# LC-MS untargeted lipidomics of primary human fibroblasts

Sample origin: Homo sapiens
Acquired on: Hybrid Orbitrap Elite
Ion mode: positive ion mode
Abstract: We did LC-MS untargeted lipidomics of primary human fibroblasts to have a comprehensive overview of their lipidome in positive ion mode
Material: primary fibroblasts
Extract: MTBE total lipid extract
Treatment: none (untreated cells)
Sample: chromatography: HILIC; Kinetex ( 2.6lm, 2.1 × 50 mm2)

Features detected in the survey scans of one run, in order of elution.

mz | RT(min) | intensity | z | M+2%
312.920 | 6.34 | 9.4e3 | - | -
416.301 | 6.34 | 6.0e3 | - | -
244.206 | 6.34 | 4.8e3 | - | -
270.279 | 6.34 | 4.2e3 | - | -
213.160 | 6.34 | 3.7e3 | - | -
465.376 | 6.36 | 5.9e3 | - | -
235.000 | 6.36 | 5.3e3 | - | -
344.035 | 6.36 | 4.8e3 | - | -
363.293 | 6.37 | 8.0e3 | - | -
450.321 | 6.37 | 6.6e3 | - | -
202.180 | 6.37 | 6.3e3 | - | -
252.997 | 6.37 | 5.7e3 | - | -
283.175 | 6.37 | 4.3e3 | - | -
354.932 | 6.37 | 3.8e3 | - | -
248.237 | 6.38 | 7.3e3 | - | -
267.196 | 6.38 | 5.7e3 | - | -
386.326 | 6.38 | 5.7e3 | - | -
209.201 | 6.38 | 5.5e3 | - | -
358.295 | 6.38 | 4.9e3 | - | -
322.259 | 6.38 | 4.8e3 | - | -
252.217 | 6.38 | 3.5e3 | - | -
482.405 | 6.40 | 5.6e3 | - | -
442.400 | 6.40 | 4.8e3 | - | -
344.228 | 6.41 | 7.7e3 | - | -
556.441 | 6.41 | 6.7e3 | - | -
312.238 | 6.41 | 5.4e3 | - | -
486.342 | 6.41 | 4.8e3 | - | -
356.191 | 6.41 | 4.2e3 | - | -
402.094 | 6.41 | 3.7e3 | - | -
438.379 | 6.42 | 6.9e3 | - | -
205.086 | 6.42 | 5.1e3 | - | -
277.143 | 6.42 | 4.6e3 | - | -
287.077 | 6.44 | 9.8e3 | - | -
354.285 | 6.44 | 9.0e3 | - | -
237.185 | 6.44 | 6.6e3 | - | -
236.149 | 6.44 | 5.2e3 | - | -
666.639 | 6.45 | 1.0e4 | - | -
386.081 | 6.45 | 5.2e3 | - | -
686.200 | 6.45 | 4.8e3 | - | -
613.552 | 6.45 | 4.7e3 | - | -
202.144 | 6.45 | 3.9e3 | - | -
269.211 | 6.47 | 7.2e3 | - | -
564.359 | 6.47 | 5.8e3 | - | -
270.279 | 6.47 | 5.4e3 | - | -
368.243 | 6.47 | 4.4e3 | - | -
352.233 | 6.47 | 3.5e3 | - | -
212.118 | 6.47 | 3.4e3 | - | -
577.367 | 6.48 | 9.0e3 | - | -
313.127 | 6.48 | 7.6e3 | - | -
330.264 | 6.48 | 6.4e3 | - | -
723.442 | 6.48 | 5.6e3 | - | -
341.924 | 6.48 | 4.5e3 | - | -
255.196 | 6.48 | 3.9e3 | - | -
311.129 | 6.49 | 1.4e4 | - | -
458.347 | 6.49 | 6.7e3 | - | -
349.003 | 6.49 | 6.4e3 | - | -
444.332 | 6.49 | 5.2e3 | - | -
221.138 | 6.49 | 4.0e3 | - | -
287.078 | 6.51 | 1.1e4 | - | -
432.280 | 6.51 | 1.0e4 | - | -
209.201 | 6.51 | 7.6e3 | - | -
322.259 | 6.51 | 6.6e3 | - | -
440.358 | 6.51 | 5.3e3 | - | -
526.431 | 6.51 | 5.3e3 | - | -
600.467 | 6.51 | 5.1e3 | - | -
452.394 | 6.51 | 4.2e3 | - | -
223.989 | 6.52 | 6.9e3 | - | -
387.058 | 6.52 | 6.9e3 | - | -
223.154 | 6.52 | 6.1e3 | - | -
234.134 | 6.52 | 6.0e3 | - | -
520.332 | 6.52 | 5.1e3 | - | -
1146.339 | 6.52 | 4.7e3 | - | -
496.420 | 6.52 | 3.6e3 | - | -
382.280 | 6.52 | 3.3e3 | - | -
396.314 | 6.53 | 8.4e3 | - | -
405.263 | 6.53 | 8.1e3 | - | -
400.097 | 6.53 | 6.2e3 | - | -
212.939 | 6.53 | 6.0e3 | - | -
455.348 | 6.53 | 5.2e3 | - | -
254.196 | 6.53 | 4.8e3 | - | -
644.494 | 6.53 | 4.4e3 | - | -
215.080 | 6.55 | 7.2e3 | - | -
212.118 | 6.55 | 6.3e3 | - | -
295.227 | 6.55 | 4.9e3 | - | -
437.345 | 6.55 | 4.1e3 | - | -
384.347 | 6.55 | 3.6e3 | - | -
463.316 | 6.56 | 6.6e3 | - | -
408.368 | 6.56 | 5.9e3 | - | -
287.889 | 6.56 | 4.5e3 | - | -
310.259 | 6.56 | 3.9e3 | - | -
213.160 | 6.56 | 3.8e3 | - | -
227.128 | 6.56 | 3.8e3 | - | -
252.189 | 6.58 | 9.6e3 | - | -
350.326 | 6.58 | 8.8e3 | - | -
388.306 | 6.58 | 6.7e3 | - | -
286.238 | 6.58 | 6.3e3 | - | -
413.363 | 6.58 | 3.8e3 | - | -
513.838 | 6.58 | 2.6e3 | - | -
250.955 | 6.58 | 2.1e3 | - | -
494.811 | 6.59 | 1.4e4 | - | -
